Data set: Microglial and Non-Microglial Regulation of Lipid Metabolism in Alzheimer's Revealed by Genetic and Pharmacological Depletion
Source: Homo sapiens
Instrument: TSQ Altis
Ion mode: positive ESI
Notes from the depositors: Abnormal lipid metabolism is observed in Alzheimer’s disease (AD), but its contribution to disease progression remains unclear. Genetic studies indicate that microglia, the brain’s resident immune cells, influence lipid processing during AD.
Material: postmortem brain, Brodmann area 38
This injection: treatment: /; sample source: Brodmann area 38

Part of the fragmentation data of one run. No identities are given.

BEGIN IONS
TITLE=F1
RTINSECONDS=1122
642.1667 31
654.0847 97
692.6535 89
695.6340 49
701.7502 27
717.5000 30
771.4171 41
806.9794 66
808.0000 27
815.7284 32
816.7782 89
818.8556 27
830.8983 89
832.6781 100
834.7700 63
835.5820 29
842.6667 29
846.7445 47
END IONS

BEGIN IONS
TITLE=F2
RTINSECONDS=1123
669.5251 18
692.8613 21
693.5833 16
749.8344 12
790.6697 19
815.6800 23
816.7717 100
817.6878 47
818.8097 39
819.6857 23
820.8053 26
830.9297 25
832.5709 86
834.6127 71
835.9169 17
847.6804 18
848.8838 21
860.9418 15
END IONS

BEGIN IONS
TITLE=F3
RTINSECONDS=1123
619.5833 12
691.7019 21
692.7599 37
725.8359 13
806.7440 22
814.5060 12
816.8259 100
817.8589 29
818.6820 18
821.9698 14
831.0707 25
832.7514 31
834.8400 25
835.7507 18
836.7524 13
842.9127 18
846.7783 19
861.7226 13
END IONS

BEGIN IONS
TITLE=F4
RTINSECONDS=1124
607.4175 29
665.7557 49
692.6801 97
795.7268 34
806.9434 35
816.0107 41
816.8190 89
817.8599 71
818.8679 100
820.6638 42
821.7733 49
822.9570 29
830.6419 54
831.7908 57
832.7572 58
833.9067 42
834.8270 75
837.6686 30
END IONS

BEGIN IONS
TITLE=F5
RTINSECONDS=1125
675.6667 36
692.5209 100
760.5000 18
786.2500 20
805.8958 46
807.5633 25
814.9692 44
816.8351 65
819.1108 37
830.8696 23
832.7273 55
833.8644 50
834.7412 54
835.8979 42
846.5953 46
847.6402 81
848.9406 25
886.8125 28
END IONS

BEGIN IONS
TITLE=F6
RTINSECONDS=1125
692.8328 40
713.0851 23
760.3356 18
796.5009 24
806.7751 20
807.7263 37
816.6652 86
817.8470 45
818.6816 38
821.8937 19
829.9092 37
830.7346 57
832.7581 100
834.7678 48
835.7311 61
836.9125 25
848.7414 42
873.5833 20
END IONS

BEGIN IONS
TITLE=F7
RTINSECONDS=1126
625.4102 22
692.5587 80
693.9962 23
697.5001 34
791.9036 31
806.8587 25
815.9802 22
816.6637 100
817.7651 45
818.8649 33
820.6808 18
830.8911 24
832.7758 25
833.8110 33
834.7742 46
835.8014 18
845.1672 17
862.8295 19
END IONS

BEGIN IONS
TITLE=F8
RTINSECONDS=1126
668.0851 40
692.6085 100
693.6001 22
798.0006 22
816.0599 18
816.7910 26
817.7285 72
818.9196 37
819.6231 24
820.6558 23
830.8768 24
831.6079 23
832.7792 37
833.6280 19
834.7972 45
844.0418 23
847.8433 23
849.0161 29
END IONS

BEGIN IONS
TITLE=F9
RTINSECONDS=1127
659.5000 28
691.2500 19
692.4965 48
707.4190 25
793.2500 25
794.6667 19
802.9819 19
805.0054 19
805.8354 21
816.7296 97
817.6789 35
818.8353 64
830.8488 38
832.7858 74
833.7379 36
834.7989 100
835.8682 24
845.8490 28
END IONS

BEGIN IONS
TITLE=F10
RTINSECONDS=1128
657.4180 22
692.6055 78
735.6680 21
796.9203 37
802.8723 24
806.7314 31
815.9644 32
816.7581 100
817.6668 41
818.7336 34
820.9352 27
830.1423 25
832.7651 52
833.3340 16
834.6412 44
836.7117 17
844.8810 34
848.6874 32
END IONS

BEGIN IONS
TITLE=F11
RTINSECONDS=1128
629.6667 29
692.5811 100
693.6936 38
707.7033 29
734.6675 21
735.8475 23
806.9465 19
816.8670 94
818.7730 26
820.7785 31
828.9207 20
830.7383 53
831.9362 45
832.7954 71
834.6484 76
836.9184 22
846.7200 27
848.9243 29
END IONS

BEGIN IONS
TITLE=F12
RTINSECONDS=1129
636.2516 43
677.2541 31
691.5327 45
692.4564 24
693.7115 45
718.2049 23
791.9814 70
804.7423 26
815.6213 20
816.7738 100
817.6768 51
818.7596 23
830.8680 42
832.7919 57
834.9294 25
838.0850 19
845.0021 29
847.7561 20
END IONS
